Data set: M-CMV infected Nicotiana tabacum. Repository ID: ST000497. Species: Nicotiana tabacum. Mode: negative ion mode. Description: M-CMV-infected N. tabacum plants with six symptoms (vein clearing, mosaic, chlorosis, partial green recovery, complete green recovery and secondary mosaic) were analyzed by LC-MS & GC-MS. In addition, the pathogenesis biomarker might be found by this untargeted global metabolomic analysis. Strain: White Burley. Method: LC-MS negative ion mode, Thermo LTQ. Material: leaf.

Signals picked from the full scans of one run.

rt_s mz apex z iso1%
368 942.6 6.2e3 - -
369 787.7 1.8e4 1 48
369 789.7 1.5e4 - -
369 937.5 8.5e4 1 77
369 940.5 1.5e4 - -
370 875.7 1.0e4 - -
370 922.8 7.1e3 - -
370 400.5 4.7e3 - -
370 939.5 3.2e4 - -
370 924.4 1.1e4 1 83
370 790.7 1.0e4 - -
370 763.7 6.0e3 1 57
370 876.4 4.9e3 - -
370 891.5 4.6e3 1 77
371 941.6 1.1e4 - -
371 805.3 4.6e3 1 56
371 280.4 6.5e3 - -
372 753.4 5.9e3 - -
373 328.4 5.9e4 - -
373 660.6 5.0e4 - -
373 370.7 6.2e3 - -
373 675.2 6.2e3 1 45
373 912.8 5.0e3 - -
373 845.7 4.8e3 1 86
373 255.4 7.0e5 1 16
373 372.9 5.9e5 1 20
373 329.1 5.1e5 1 17
373 372.4 1.9e5 - -
373 90.9 1.9e5 1 5
373 135.0 1.6e5 1 6
373 659.2 1.2e5 - -
373 745.6 2.6e4 1 54
373 658.4 1.4e4 - -
373 683.6 8.4e3 1 51
373 775.6 6.6e3 - -
373 674.8 6.1e3 - -
373 367.3 5.5e3 1 23
373 390.3 4.9e3 - -
373 325.5 4.9e3 - -
373 365.3 4.6e3 - -
374 371.8 6.2e4 - -
374 186.1 2.8e4 - -
374 813.6 1.7e4 1 47
374 819.8 8.8e3 1 56
374 843.7 8.3e3 1 38
374 167.1 7.0e3 - -
374 861.4 5.6e3 - -
374 652.7 5.1e3 1 52
374 643.2 4.8e3 1 56
374 184.1 2.0e4 - -
374 833.7 1.8e4 1 51
374 753.0 7.8e3 - -
374 356.9 6.1e3 - -
374 355.4 4.6e3 - -
375 913.4 5.4e4 1 59
375 935.4 8.4e3 - -
375 159.1 9.4e3 1 17
376 144.9 2.7e4 - -
376 183.1 6.6e3 - -
377 133.0 4.6e3 - -
